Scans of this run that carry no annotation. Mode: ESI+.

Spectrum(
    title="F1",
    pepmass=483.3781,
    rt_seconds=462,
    mzs=[483.3825, 481.3598, 481.2720, 467.3530, 171.0738, 109.0764, 183.1265, 126.1061, 417.0619, 280.9533, 449.3568, 222.9697, 463.3964, 141.0889, 150.9833, 380.9983, 106.0516, 121.1030, 137.1343, 192.1085, 303.9651, 334.0540, 423.3454, 195.0393, 381.3167, 177.1145, 199.2110, 285.2472],
    intensities=[100, 48, 7, 6, 4, 4, 4, 4, 3, 3, 3, 3, 3, 3, 3, 3, 3, 3, 3, 3, 3, 3, 3, 2, 2, 2, 2, 2]
)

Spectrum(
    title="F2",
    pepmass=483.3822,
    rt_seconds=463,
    mzs=[483.3784, 481.3549, 481.2818, 481.1558, 85.1032, 141.1682, 467.3366, 441.1111, 261.8223, 207.1424, 450.3721, 377.2140, 220.0754, 235.9319, 280.1724, 171.0934, 269.1897, 466.8259, 101.0725, 175.1475, 103.0579, 125.0951, 224.9365, 239.1803, 256.2509, 467.5067, 189.1161, 381.3701],
    intensities=[100, 76, 7, 4, 4, 3, 3, 3, 3, 3, 3, 3, 3, 3, 3, 2, 2, 2, 2, 2, 2, 2, 2, 2, 2, 2, 2, 2]
)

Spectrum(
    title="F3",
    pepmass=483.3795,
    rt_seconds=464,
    mzs=[483.3767, 481.3521, 481.2728, 467.3650, 271.1177, 133.0955, 464.3286, 359.3579, 96.8768, 189.1087, 468.3602, 85.1021, 450.2802, 479.9144, 469.3619, 125.0873, 84.0527, 149.1304, 177.1110, 201.8282, 375.1257, 481.4520, 448.1848, 176.0775, 259.2519, 291.2714, 305.2666, 150.1269],
    intensities=[100, 73, 5, 4, 4, 3, 3, 3, 3, 3, 3, 3, 3, 2, 2, 2, 2, 2, 2, 2, 2, 2, 2, 2, 2, 2, 2, 2]
)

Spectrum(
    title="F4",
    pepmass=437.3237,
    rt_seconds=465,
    mzs=[437.3250, 311.2777, 435.3095, 231.2146, 286.1900, 324.9180, 191.1827, 173.1185, 307.6830, 141.0938, 203.1147, 143.0719, 239.1451, 403.3104, 123.1190, 152.0179, 195.0581, 165.0789, 378.0442, 435.1867, 88.0154, 285.2946, 133.0715, 159.0830, 170.0137, 198.0603, 240.1836, 309.2566],
    intensities=[100, 25, 12, 10, 10, 10, 9, 8, 8, 8, 8, 8, 8, 8, 7, 7, 7, 7, 7, 7, 6, 6, 6, 6, 6, 6, 6, 6]
)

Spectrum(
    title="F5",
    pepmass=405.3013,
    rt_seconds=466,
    mzs=[405.2955, 403.3025, 387.3277, 220.1448, 92.9598, 401.2934, 107.0627, 109.0636, 163.1543, 123.1133, 137.0954, 223.0449, 327.7259, 237.0522, 208.0621, 358.2342, 127.1146, 178.0377, 155.1843, 164.9925, 255.2327, 250.1904, 195.1197, 360.3235, 189.1309, 237.1530, 276.1404, 359.2769],
    intensities=[100, 14, 12, 7, 7, 7, 7, 7, 7, 7, 7, 7, 6, 6, 5, 5, 5, 5, 5, 5, 5, 5, 5, 4, 4, 4, 4, 4]
)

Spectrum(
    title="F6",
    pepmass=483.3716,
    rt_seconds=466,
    mzs=[483.3757, 481.3605, 445.3689, 481.2812, 467.3616, 189.1154, 177.1179, 147.1164, 125.0992, 480.2887, 256.2838, 327.1824, 386.8143, 99.1148, 415.2490, 452.8334, 227.1374, 163.1481, 210.1241, 272.2635, 273.1884, 123.0804, 141.1601, 148.9774, 190.1117, 201.0157, 463.2642, 227.1065],
    intensities=[100, 21, 10, 8, 8, 6, 6, 6, 6, 5, 5, 4, 4, 4, 4, 4, 4, 4, 4, 4, 3, 3, 3, 3, 3, 3, 3, 3]
)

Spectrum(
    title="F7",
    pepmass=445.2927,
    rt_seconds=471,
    mzs=[427.3656, 443.3448, 173.1387, 189.1174, 343.2838, 426.1556, 185.1334, 375.3958, 109.0658, 428.2547, 165.0874, 303.2687, 153.0892, 349.2386, 137.0875, 138.1034, 242.1897, 383.3289, 405.6962, 203.1405, 283.1551, 331.2689, 123.0785, 145.1022, 292.2113, 305.0894, 345.1694, 215.1824],
    intensities=[100, 90, 63, 54, 53, 48, 47, 47, 43, 43, 42, 42, 40, 39, 37, 37, 37, 37, 37, 36, 36, 36, 35, 35, 35, 35, 35, 34]
)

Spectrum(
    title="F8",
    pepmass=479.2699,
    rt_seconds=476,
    mzs=[479.2667, 476.2928, 477.3598, 476.3343, 476.8102, 463.3892, 447.3830, 189.0291, 220.0264, 215.1449, 459.3336, 261.2084, 119.0555, 137.0566, 305.3207, 142.9315, 257.2288, 470.4618, 135.1158, 474.3661, 87.0466, 149.0559, 177.1271, 197.1256, 247.2001, 420.2955, 276.9139, 147.1138],
    intensities=[100, 12, 11, 10, 9, 8, 8, 7, 6, 6, 6, 6, 6, 5, 5, 5, 5, 5, 5, 5, 4, 4, 4, 4, 4, 4, 4, 4]
)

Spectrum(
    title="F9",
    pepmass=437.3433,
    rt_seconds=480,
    mzs=[437.3422, 173.1313, 435.3877, 119.0863, 141.1282, 168.9934, 227.1066, 330.2738, 161.0993, 267.1804, 271.2029, 324.2947, 89.0613, 182.1188, 244.2301, 300.0861, 87.0454, 121.1033, 137.0976, 164.1335, 326.0491, 344.1756, 215.1247, 340.2685, 434.2650, 435.3216, 124.0843, 190.0805],
    intensities=[100, 6, 4, 4, 3, 3, 3, 3, 3, 3, 3, 3, 3, 3, 3, 3, 2, 2, 2, 2, 2, 2, 2, 2, 2, 2, 2, 2]
)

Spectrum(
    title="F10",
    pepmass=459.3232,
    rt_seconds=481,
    mzs=[459.3228, 457.3048, 367.2972, 457.3624, 438.2760, 85.0999, 133.1028, 126.1008, 174.0995, 107.0868, 169.0276, 277.1280, 415.3618, 125.0858, 155.0758, 227.0220, 422.3656, 97.1036, 123.1239, 184.1252, 159.0187, 186.1408, 81.0680, 157.1031, 174.1392, 351.2913, 271.8082, 314.0518],
    intensities=[100, 4, 3, 3, 2, 2, 2, 1, 1, 1, 1, 1, 1, 1, 1, 1, 1, 1, 1, 1, 1, 1, 1, 1, 1, 1, 1, 1]
)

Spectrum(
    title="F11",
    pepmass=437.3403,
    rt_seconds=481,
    mzs=[437.3409, 133.1029, 205.1577, 281.1916, 81.0694, 173.1383, 423.3435, 435.3200, 136.0893, 281.2235, 95.0847, 295.9700, 423.3143, 206.1070, 291.1644, 435.2470, 294.2007, 412.2133, 421.3541, 183.1205, 155.0884, 231.2552, 239.1740, 393.2504, 138.1361, 155.9878, 419.3380, 165.0964],
    intensities=[100, 4, 4, 3, 3, 3, 3, 3, 2, 2, 2, 2, 2, 2, 2, 2, 2, 2, 2, 2, 2, 2, 2, 2, 2, 2, 2, 2]
)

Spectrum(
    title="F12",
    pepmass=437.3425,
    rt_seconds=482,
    mzs=[437.3415, 435.3133, 235.1671, 217.1581, 141.1274, 152.0723, 151.1073, 423.3849, 121.1001, 147.1182, 163.1554, 324.2974, 110.1040, 137.1355, 203.1328, 424.3422, 137.0081, 145.1054, 161.1219, 317.2483, 101.0614, 215.1785, 198.9780, 270.2401, 279.1682, 109.1027, 196.0116, 435.3842],
    intensities=[100, 10, 9, 8, 7, 6, 5, 5, 5, 5, 5, 4, 4, 4, 4, 4, 4, 4, 4, 4, 3, 3, 3, 3, 3, 3, 3, 3]
)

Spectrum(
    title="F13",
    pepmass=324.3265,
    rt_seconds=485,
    mzs=[324.3252, 307.2998, 95.0857, 111.0829, 128.1062, 170.1552, 254.2505, 114.0927, 254.2858, 285.2043, 81.0689, 261.8956, 322.2946, 107.0888, 142.1277, 284.3018, 184.1737, 251.9175, 290.2989, 149.1306, 197.1670, 123.0450, 212.1975, 127.1107, 212.8751, 97.1029, 322.2729, 86.0574],
    intensities=[100, 12, 10, 9, 8, 7, 7, 7, 6, 6, 6, 6, 6, 6, 5, 5, 5, 5, 5, 5, 5, 4, 4, 4, 4, 4, 4, 4]
)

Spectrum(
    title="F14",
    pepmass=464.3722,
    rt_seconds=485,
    mzs=[464.3702, 242.2120, 270.2440, 298.2725, 427.3558, 165.0896, 271.2453, 149.0200, 382.3537, 428.3575, 461.3217, 399.3604, 449.3574, 265.7229, 462.4011, 227.0518, 243.2151, 250.0125, 385.3073, 273.2460, 445.3909, 240.1477, 341.2129, 461.3792, 161.1298, 247.2134, 391.1787, 107.0704],
    intensities=[100, 54, 21, 16, 12, 8, 7, 7, 7, 7, 6, 6, 6, 5, 5, 5, 5, 5, 5, 4, 4, 4, 4, 4, 4, 4, 4, 4]
)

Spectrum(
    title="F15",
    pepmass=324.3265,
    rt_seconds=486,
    mzs=[324.3249, 282.2845, 153.1277, 137.1410, 111.1153, 182.9927, 307.2913, 95.0889, 85.1023, 253.9262, 114.0951, 97.0647, 233.8969, 238.0500, 293.1927, 243.8994, 279.9037, 133.1043, 135.1232, 171.1779, 308.2978, 175.1478, 83.0861, 128.1398, 170.1565, 185.1769, 247.2328, 228.8939],
    intensities=[100, 19, 18, 16, 14, 14, 13, 11, 11, 10, 10, 9, 9, 9, 9, 9, 9, 9, 8, 8, 8, 8, 7, 7, 7, 7, 7, 6]
)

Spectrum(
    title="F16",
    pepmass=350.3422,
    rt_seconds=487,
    mzs=[350.3398, 85.1014, 121.1057, 292.0780, 133.0826, 333.2838, 147.0863, 123.1218, 254.1716, 312.3304, 177.1660, 253.1650, 337.2001, 195.0861, 220.2134, 331.2081, 152.0811, 195.1260, 189.9952, 203.2055, 179.1806, 149.1283, 226.2263, 218.0377, 249.2610, 260.1489, 231.0566, 321.3091],
    intensities=[100, 10, 9, 8, 7, 7, 7, 6, 6, 6, 6, 6, 6, 6, 6, 6, 6, 6, 5, 5, 5, 5, 5, 4, 4, 4, 4, 4]
)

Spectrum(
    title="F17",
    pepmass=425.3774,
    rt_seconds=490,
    mzs=[425.3833, 377.2178, 408.3804, 203.1769, 175.1492, 407.3669, 409.3445, 423.3251, 395.2350, 177.1620, 229.2015, 397.2208, 161.1294, 93.0727, 159.1107, 137.1331, 379.2238, 81.0698, 95.0883, 176.1544, 121.1058, 147.1179, 169.0344, 163.1531, 119.0849, 189.1607, 382.2206, 407.3344],
    intensities=[100, 42, 39, 37, 34, 34, 32, 29, 28, 24, 24, 23, 23, 22, 22, 22, 21, 21, 20, 20, 19, 19, 19, 18, 18, 18, 18, 18]
)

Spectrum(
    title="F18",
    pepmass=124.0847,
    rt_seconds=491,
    mzs=[124.0862, 116.9729, 115.9667, 97.0750, 102.9545],
    intensities=[100, 26, 12, 7, 6]
)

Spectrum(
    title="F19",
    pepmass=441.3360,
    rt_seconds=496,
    mzs=[441.3391, 439.3573, 163.1506, 87.0464, 95.0845, 439.2981, 121.1029, 423.3334, 135.1163, 234.1554, 424.3318, 231.1344, 397.3708, 150.0693, 107.0846, 421.3436, 151.1115, 246.8083, 396.3661, 175.0699, 207.1737, 297.7711, 83.0854, 208.1221, 101.1027, 149.1357, 384.3692, 229.1555],
    intensities=[100, 55, 7, 7, 7, 6, 6, 6, 5, 5, 5, 5, 5, 5, 4, 4, 4, 4, 4, 4, 4, 4, 4, 4, 3, 3, 3, 3]
)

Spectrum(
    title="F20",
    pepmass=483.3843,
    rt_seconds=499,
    mzs=[483.3819, 481.3325, 467.3638, 481.5543, 133.0860, 193.1208, 480.5482, 481.2511, 105.0693, 144.0756, 89.0617, 159.0259, 177.1172, 173.1026, 481.4107, 158.0029, 101.0739, 227.2043, 157.0911, 183.1207, 211.1323, 243.0185, 480.4117, 242.2785, 243.1568, 269.1168, 277.1509, 135.0813],
    intensities=[100, 14, 13, 11, 10, 9, 9, 9, 7, 6, 6, 6, 6, 5, 5, 5, 5, 5, 5, 5, 4, 4, 4, 4, 4, 4, 4, 4]
)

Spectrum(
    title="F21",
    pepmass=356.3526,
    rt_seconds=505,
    mzs=[356.3494, 338.3414, 83.0902, 199.9654, 97.0996, 354.4147, 354.2355, 139.1538, 354.3545, 192.9924, 121.0986, 135.1177, 163.0612, 86.9478, 121.0639, 239.1284, 281.2532, 190.9006, 165.9822, 116.9672, 131.9733, 166.9888, 317.0820, 177.1574, 196.0777, 151.0764, 185.1732, 354.6511],
    intensities=[100, 25, 16, 14, 10, 9, 9, 8, 8, 7, 7, 7, 7, 7, 7, 7, 7, 6, 6, 6, 6, 6, 6, 6, 6, 5, 5, 5]
)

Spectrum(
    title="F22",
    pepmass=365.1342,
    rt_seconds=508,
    mzs=[365.1376, 219.2114, 123.0464, 158.9714, 176.9819, 83.0873, 196.1830, 110.1036, 134.1071, 347.3345, 349.3553, 352.2834, 363.3131, 159.1186, 203.0189, 175.1063, 195.1283, 362.3258, 209.0747, 363.2428, 119.0860, 147.1157, 348.3236, 81.0716, 109.1078, 130.9982, 221.1980, 251.0583],
    intensities=[100, 3, 2, 2, 2, 2, 2, 2, 2, 2, 2, 2, 2, 2, 2, 2, 2, 2, 2, 2, 1, 1, 1, 1, 1, 1, 1, 1]
)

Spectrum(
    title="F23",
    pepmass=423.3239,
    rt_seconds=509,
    mzs=[423.3257, 421.2290, 395.2296, 421.3512, 421.2041, 109.0985, 96.0364, 193.1624, 147.1220, 175.1487, 223.1221, 203.1820, 229.0744, 359.2168, 163.1556, 343.2993, 183.8947, 224.1322, 237.0692, 407.3775, 181.1229, 187.0262, 159.1189, 205.2070, 117.0855, 161.0977, 405.3085, 355.3057],
    intensities=[100, 16, 15, 15, 12, 11, 10, 10, 10, 9, 9, 9, 9, 9, 8, 8, 8, 8, 8, 8, 7, 7, 7, 7, 7, 7, 7, 6]
)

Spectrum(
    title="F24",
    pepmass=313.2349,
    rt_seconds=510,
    mzs=[313.2367, 149.0632, 311.2504, 97.0999, 279.2269, 191.0753, 270.2824, 311.3129, 200.1499, 272.9532, 79.0534, 99.0839, 311.0957, 150.0642, 209.8813, 255.1194, 197.0777, 223.0429, 106.0818, 293.2889, 130.1223, 204.0155, 271.2861, 293.2062, 139.9868, 311.1538],
    intensities=[100, 9, 2, 2, 2, 2, 2, 2, 2, 2, 2, 2, 2, 2, 2, 2, 1, 1, 1, 1, 1, 1, 1, 1, 1, 1]
)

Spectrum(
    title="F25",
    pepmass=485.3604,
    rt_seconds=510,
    mzs=[485.3607, 483.3834, 483.3091, 467.3639, 133.0877, 483.2139, 482.3891, 89.0612, 483.4901, 151.0703, 151.1477, 133.0052, 426.2950, 183.1410, 262.1062, 327.2063, 445.3581, 242.1618, 269.0854, 85.1030, 294.1481, 440.3089, 151.0929, 168.1084, 200.1755, 121.1009, 482.5666, 168.0663],
    intensities=[100, 67, 11, 9, 5, 5, 4, 4, 3, 3, 3, 3, 3, 3, 3, 3, 3, 2, 2, 2, 2, 2, 2, 2, 2, 2, 2, 2]
)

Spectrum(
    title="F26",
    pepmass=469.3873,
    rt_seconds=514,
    mzs=[469.3858, 270.2430, 271.2510, 288.2532, 466.5392, 467.5397, 467.3730, 88.0799, 227.1958, 467.3076, 272.2480, 226.2125, 298.2734, 272.2318, 450.3466, 423.3528, 108.0812, 462.1550],
    intensities=[100, 45, 9, 8, 4, 3, 3, 2, 2, 1, 1, 1, 1, 1, 1, 1, 1, 1]
)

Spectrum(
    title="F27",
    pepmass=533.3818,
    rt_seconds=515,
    mzs=[533.3748, 282.2788, 531.3926, 281.2974, 299.3017, 137.1333, 89.0660, 283.2818, 310.3121, 327.3333, 531.4426, 531.4824, 489.8114, 485.5275, 517.3697, 530.8765, 121.0312, 321.9671, 479.9662, 233.0479, 286.0304, 90.0650, 187.1137, 360.1971, 504.4314, 209.1105, 513.2905, 202.0760],
    intensities=[100, 15, 8, 4, 2, 2, 2, 2, 2, 2, 2, 1, 1, 1, 1, 1, 1, 1, 1, 1, 1, 1, 1, 1, 1, 1, 1, 1]
)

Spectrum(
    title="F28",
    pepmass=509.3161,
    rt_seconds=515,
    mzs=[509.3150, 282.2824, 507.4008, 491.4316, 101.0652, 199.1709, 117.0909, 371.2284, 108.0878, 507.4547, 333.2873, 289.2280, 507.3361, 127.1072, 142.0262, 479.3073, 474.2814, 493.4544, 506.3215, 381.2930, 85.0300, 437.7660, 189.0871, 254.2495, 93.0704, 381.3227, 430.3717, 100.0475],
    intensities=[100, 8, 6, 5, 5, 5, 4, 4, 4, 4, 4, 4, 4, 3, 3, 3, 3, 3, 3, 3, 3, 3, 3, 3, 3, 3, 3, 3]
)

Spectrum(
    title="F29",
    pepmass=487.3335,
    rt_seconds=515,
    mzs=[487.3379, 375.2092, 270.2415, 263.0826, 431.2650, 467.3588, 485.3758, 320.1559, 319.1436, 376.2187, 432.2657, 469.3626, 242.2107, 225.1321, 441.3172, 85.1035, 89.0604, 134.0930, 327.2011, 393.1869, 482.8366, 133.0850, 142.0190, 234.0379, 131.0248, 440.8175, 468.3290, 125.0965],
    intensities=[100, 60, 40, 38, 26, 23, 23, 21, 20, 19, 15, 15, 13, 9, 9, 8, 8, 8, 8, 8, 8, 8, 8, 8, 7, 7, 7, 7]
)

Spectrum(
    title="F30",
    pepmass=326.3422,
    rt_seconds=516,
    mzs=[326.3440, 279.9058, 261.8943, 261.8546, 290.8348, 245.8786, 132.9434, 293.1935, 168.0527, 98.9857, 115.0536, 135.0828, 179.0735, 102.0738, 271.2111, 209.1169, 263.8958, 287.1945, 293.6817, 304.9861, 230.8849, 256.0395, 324.7912, 281.0512, 310.3170, 188.0568, 239.8893, 226.9039],
    intensities=[100, 10, 5, 4, 4, 3, 3, 3, 3, 3, 3, 3, 3, 3, 3, 3, 3, 3, 3, 3, 2, 2, 2, 2, 2, 2, 2, 2]
)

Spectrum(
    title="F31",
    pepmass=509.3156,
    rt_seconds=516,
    mzs=[509.3133, 507.3904, 507.3409, 506.4073, 87.0437, 133.0850, 507.5029, 506.3711, 465.8236, 99.0778, 132.9833, 125.1001, 420.3265, 117.0955, 176.1428, 491.3677, 495.5793, 246.9982, 503.3798, 218.8694, 282.2819, 209.1142, 257.2529, 146.1094, 228.2334, 504.7614, 85.0635, 229.1507],
    intensities=[100, 19, 16, 13, 12, 12, 12, 11, 10, 10, 10, 10, 10, 9, 9, 9, 9, 9, 9, 8, 8, 8, 8, 7, 7, 7, 7, 7]
)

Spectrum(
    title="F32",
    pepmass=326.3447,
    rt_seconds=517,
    mzs=[326.3438, 279.9035, 141.9822, 283.1637, 109.1072, 201.1051, 235.9043, 160.0667, 209.0131, 319.8394, 117.9618, 133.0820, 107.0859, 245.8747, 102.0808, 261.9016, 88.0760, 93.0687, 95.0769, 133.9806, 200.1914, 156.9902, 285.2707, 186.2138, 238.8771, 176.9737, 229.8907, 238.1129],
    intensities=[100, 6, 5, 4, 4, 4, 4, 4, 4, 4, 3, 3, 3, 3, 3, 3, 3, 3, 3, 3, 3, 3, 3, 3, 2, 2, 2, 2]
)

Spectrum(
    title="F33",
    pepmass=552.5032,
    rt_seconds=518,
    mzs=[550.6244, 552.5002, 296.2583, 280.2627, 295.2228, 282.2882, 296.2877, 550.4323, 277.2216, 281.2596, 549.3835, 263.2367, 314.2650, 534.4907, 550.4923, 295.2752, 379.3530, 550.3816, 549.3415, 109.0982, 223.0642, 550.3436, 214.8870, 239.2397, 281.2842, 168.1570, 240.2379, 536.5028],
    intensities=[100, 76, 60, 44, 30, 27, 25, 24, 24, 23, 22, 21, 20, 17, 16, 16, 15, 15, 15, 14, 14, 14, 14, 13, 13, 13, 13, 13]
)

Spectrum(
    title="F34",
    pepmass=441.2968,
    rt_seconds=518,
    mzs=[441.2983, 439.2839, 423.3297, 439.3509, 189.0124, 133.0891, 394.7364, 242.2200, 324.7272, 395.3606, 439.3983, 163.1481, 425.3786, 99.0428, 111.1164, 266.0034, 76.0395, 177.1542, 316.1512, 137.1286, 93.0665, 271.2478, 118.9693, 173.0115, 87.0468, 273.2406, 113.1321, 120.0817],
    intensities=[100, 13, 11, 9, 9, 9, 9, 9, 8, 8, 8, 7, 7, 7, 7, 7, 6, 6, 6, 6, 6, 6, 5, 5, 5, 5, 5, 5]
)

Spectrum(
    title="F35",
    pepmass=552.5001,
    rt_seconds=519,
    mzs=[550.6339, 282.2779, 299.0624, 549.4448, 549.3956, 280.2711, 313.2859, 550.4321, 549.8442, 296.2562, 534.4819, 157.1232, 189.1107, 322.1637, 511.8427, 537.4950, 550.3558, 550.5521, 109.0672, 170.1061, 299.3024, 167.0710, 225.0601, 536.5118, 214.8835, 405.3474, 549.3362, 375.2795],
    intensities=[100, 81, 28, 28, 26, 24, 22, 22, 21, 19, 18, 16, 16, 16, 15, 14, 13, 13, 13, 13, 13, 13, 13, 12, 12, 12, 12, 12]
)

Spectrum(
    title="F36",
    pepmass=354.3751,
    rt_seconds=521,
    mzs=[354.3736, 284.2945, 352.3573, 335.2905, 195.1098, 245.1593, 131.9770, 303.3670, 173.1720, 99.0785, 205.0962, 210.9957, 352.2160, 137.1372, 299.1613, 306.1605, 95.0756, 182.9941, 310.3085, 337.3348, 221.7889, 285.2976, 290.3023, 250.9644, 337.2576, 352.3179, 114.0947, 130.1219],
    intensities=[100, 12, 8, 6, 5, 5, 4, 4, 4, 4, 4, 4, 3, 3, 3, 3, 3, 3, 3, 3, 3, 3, 3, 3, 3, 3, 3, 3]
)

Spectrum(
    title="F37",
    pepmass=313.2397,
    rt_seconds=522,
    mzs=[313.2359, 149.0652, 311.2681, 185.1164, 152.0995, 129.0727, 161.1452, 310.1226, 97.1015, 267.1379, 177.1672, 202.0062, 99.0813, 214.0943, 270.2788, 141.1225, 145.0647, 279.2112, 147.1166, 156.1379, 293.6834, 95.0852, 140.9991, 276.2745, 311.3160, 296.2593, 175.0361, 309.9742],
    intensities=[100, 4, 3, 3, 2, 2, 2, 2, 2, 2, 2, 2, 1, 1, 1, 1, 1, 1, 1, 1, 1, 1, 1, 1, 1, 1, 1, 1]
)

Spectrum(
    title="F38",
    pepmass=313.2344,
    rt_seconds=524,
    mzs=[313.2358, 149.0609, 233.0638, 297.2650, 197.0137, 154.9440, 158.0612, 231.0519, 129.9726, 131.0000, 139.9866, 147.1191, 172.0881, 311.2196, 171.0978, 136.1255, 266.0603, 311.3214, 271.2764, 212.0215, 97.0668, 195.0772, 80.9468, 109.0991, 230.1391, 255.1271, 295.1315, 311.2716],
    intensities=[100, 5, 2, 2, 2, 2, 2, 2, 2, 2, 2, 2, 2, 2, 2, 2, 2, 2, 2, 2, 1, 1, 1, 1, 1, 1, 1, 1]
)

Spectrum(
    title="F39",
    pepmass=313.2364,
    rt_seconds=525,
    mzs=[313.2350, 311.2251, 149.0576, 149.0464, 311.3033, 133.9714, 311.2538, 191.2200, 293.1965, 190.9978, 186.2244, 229.1344, 256.1261, 268.0963, 268.2879, 153.0874, 109.1027, 295.2322, 199.9683, 274.1262],
    intensities=[100, 3, 3, 3, 2, 2, 2, 2, 2, 1, 1, 1, 1, 1, 1, 1, 1, 1, 1, 1]
)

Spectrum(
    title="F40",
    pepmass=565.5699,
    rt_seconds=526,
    mzs=[282.2785, 310.3122, 565.5701, 283.2849, 299.3069, 311.3084, 327.3398, 281.2965, 309.3328, 563.5376, 312.3275, 563.3787, 251.1716, 203.0983, 563.4185, 312.3126, 327.3112, 310.3520, 282.3268, 560.3553, 310.2609, 182.0875, 437.1565, 174.9752, 213.1889, 295.2086, 541.2419, 563.4965],
    intensities=[100, 82, 74, 32, 30, 18, 17, 17, 11, 9, 7, 7, 6, 6, 6, 6, 6, 5, 5, 5, 5, 5, 4, 4, 4, 4, 4, 4]
)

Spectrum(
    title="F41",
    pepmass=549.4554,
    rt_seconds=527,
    mzs=[549.4499, 547.3846, 277.2162, 295.2249, 239.2396, 298.3423, 283.2826, 296.2931, 99.0830, 313.1960, 267.1908, 424.7556, 131.0846, 384.2465, 534.5135, 241.1100, 546.3949, 98.0746, 187.1232, 141.1279, 175.1314, 177.1188, 123.1198, 250.2604, 273.1765, 332.1707, 530.5167, 547.3105],
    intensities=[100, 83, 24, 16, 15, 13, 13, 12, 12, 11, 10, 10, 10, 10, 10, 9, 9, 9, 9, 8, 8, 8, 8, 8, 8, 8, 8, 8]
)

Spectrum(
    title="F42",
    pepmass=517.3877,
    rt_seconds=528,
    mzs=[517.3853, 233.1145, 515.3519, 101.0722, 235.1276, 234.1163, 515.7233, 142.0547, 454.9477, 221.1118, 235.0726, 133.1093, 211.1345, 411.1963, 115.0301, 216.9976, 251.1424, 185.1561, 231.0278, 168.0600, 195.1392, 451.3480, 497.3372, 119.0166, 165.0884, 178.1686, 99.1186, 309.8117],
    intensities=[100, 63, 34, 16, 10, 6, 4, 3, 3, 3, 3, 3, 3, 3, 3, 3, 3, 3, 3, 3, 3, 3, 3, 2, 2, 2, 2, 2]
)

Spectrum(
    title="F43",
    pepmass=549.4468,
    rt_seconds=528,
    mzs=[547.4282, 549.4470, 265.1837, 282.2830, 313.2844, 225.0405, 293.2115, 296.3046, 283.2896, 481.2761, 267.1990, 338.0824, 547.2750, 175.0708, 298.3372, 175.1188, 299.3066, 324.2986, 296.2654, 247.8293, 379.1583, 171.0605, 430.5164, 124.0439, 176.9768, 386.1983, 177.0824, 314.3066],
    intensities=[100, 62, 17, 11, 10, 8, 8, 8, 7, 7, 7, 7, 7, 6, 6, 6, 6, 6, 5, 5, 5, 5, 5, 5, 5, 5, 5, 5]
)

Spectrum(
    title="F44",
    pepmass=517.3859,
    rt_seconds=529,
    mzs=[517.3892, 233.1161, 515.3602, 235.1295, 251.1232, 234.1214, 195.1382, 101.0603, 102.0830, 116.0743, 117.0899, 101.0760, 441.7369, 196.1363, 212.1337, 404.1818, 514.4269, 515.4373, 502.1578, 395.9622, 195.0867, 234.8633, 347.3225, 171.0066, 177.1245, 487.7819, 266.2681, 269.2686],
    intensities=[100, 31, 13, 10, 6, 5, 3, 2, 1, 1, 1, 1, 1, 1, 1, 1, 1, 1, 1, 1, 1, 1, 1, 1, 1, 1, 1, 1]
)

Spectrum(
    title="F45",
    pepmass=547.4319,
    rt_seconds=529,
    mzs=[547.4335, 265.1824, 545.4158, 545.3846, 293.2092, 321.2406, 233.1745, 267.1871, 282.2806, 157.1103, 332.9848, 296.2552, 185.0241, 295.2950, 319.1295, 385.3010, 544.8518, 544.3835, 266.1897, 294.2170, 290.1883, 409.7715, 119.0919, 193.7789, 236.9686, 339.3029, 314.1982, 456.4050],
    intensities=[100, 15, 9, 8, 7, 5, 4, 3, 2, 2, 2, 2, 2, 2, 2, 2, 2, 2, 2, 2, 2, 2, 2, 2, 2, 2, 2, 2]
)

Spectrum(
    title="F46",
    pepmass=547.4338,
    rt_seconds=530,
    mzs=[547.4340, 321.2422, 545.3950, 322.2472, 265.1791, 296.2617, 175.0999, 544.4086, 293.2104, 261.1339, 101.0731, 544.8751, 271.1753, 323.2586, 117.0896, 351.1786, 165.1001, 510.0390, 173.1351, 231.0976, 267.2052, 409.7673, 429.7897, 527.3596, 339.3562, 458.8117, 527.9974, 545.2870],
    intensities=[100, 10, 7, 5, 4, 2, 2, 2, 2, 1, 1, 1, 1, 1, 1, 1, 1, 1, 1, 1, 1, 1, 1, 1, 1, 1, 1, 1]
)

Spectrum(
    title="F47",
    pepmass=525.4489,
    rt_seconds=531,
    mzs=[522.5977, 523.6003, 522.5320],
    intensities=[100, 62, 3]
)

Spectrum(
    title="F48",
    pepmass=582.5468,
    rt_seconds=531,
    mzs=[264.2689, 564.5319, 265.2733, 565.5400, 395.3717, 579.3966, 252.2688, 282.2773, 546.5256, 579.4977, 189.1136, 580.4240, 283.2759, 547.5279, 566.5419, 311.3019, 528.5189, 582.5472, 125.0957, 564.3942, 310.3118, 162.1384, 217.1565, 266.2765, 497.3408, 396.3496, 337.2887, 253.2724],
    intensities=[100, 54, 23, 20, 14, 14, 11, 10, 8, 8, 7, 7, 6, 6, 6, 5, 5, 5, 4, 4, 4, 4, 4, 4, 4, 3, 3, 3]
)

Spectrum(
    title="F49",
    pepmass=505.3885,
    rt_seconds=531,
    mzs=[505.3888, 503.2778, 503.3618, 503.3266, 502.3949, 312.3105, 399.3599, 195.0654, 153.0912, 461.3258, 282.2767, 471.3012, 199.1449, 249.1579, 257.9849, 377.2064, 494.8064, 209.1156, 231.1214, 473.4328, 503.4490, 191.0238, 226.1815, 450.3856, 502.3379, 171.1127, 177.1172, 485.3498],
    intensities=[100, 70, 40, 24, 12, 9, 9, 8, 7, 7, 7, 7, 6, 6, 6, 6, 6, 6, 6, 6, 6, 6, 6, 6, 6, 5, 5, 5]
)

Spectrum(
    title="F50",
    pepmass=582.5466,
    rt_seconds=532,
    mzs=[264.2700, 564.5330, 565.5429, 265.2706, 252.2699, 423.3624, 579.3996, 282.2824, 424.3644, 580.5164, 266.2825, 566.5426, 277.2137, 546.5238, 396.3711, 395.3674, 309.2700, 253.2684, 547.5298, 564.4277, 85.1021, 109.0998, 310.3158, 337.2773, 580.3880, 205.1961, 158.0216, 413.0005],
    intensities=[100, 45, 25, 22, 16, 10, 9, 9, 8, 7, 6, 5, 5, 5, 5, 4, 4, 4, 4, 4, 4, 4, 3, 3, 3, 3, 3, 3]
)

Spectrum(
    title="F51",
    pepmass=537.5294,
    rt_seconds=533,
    mzs=[282.2803, 537.5344, 283.2837, 299.3060, 281.2961, 534.3702, 535.3926, 535.4782, 300.3043, 81.0712, 365.1714, 253.0424, 535.3495, 284.2899, 477.2944, 256.2596, 309.1031, 133.0871, 499.2703, 149.1261, 292.2267, 199.0989],
    intensities=[100, 49, 30, 26, 18, 8, 6, 5, 4, 3, 3, 3, 3, 3, 3, 3, 3, 3, 2, 2, 2, 2]
)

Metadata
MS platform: maXis
Sample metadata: run type: blank
Dataset: Danone fermentation study
Tags: fecal, fermentation, fermented foods
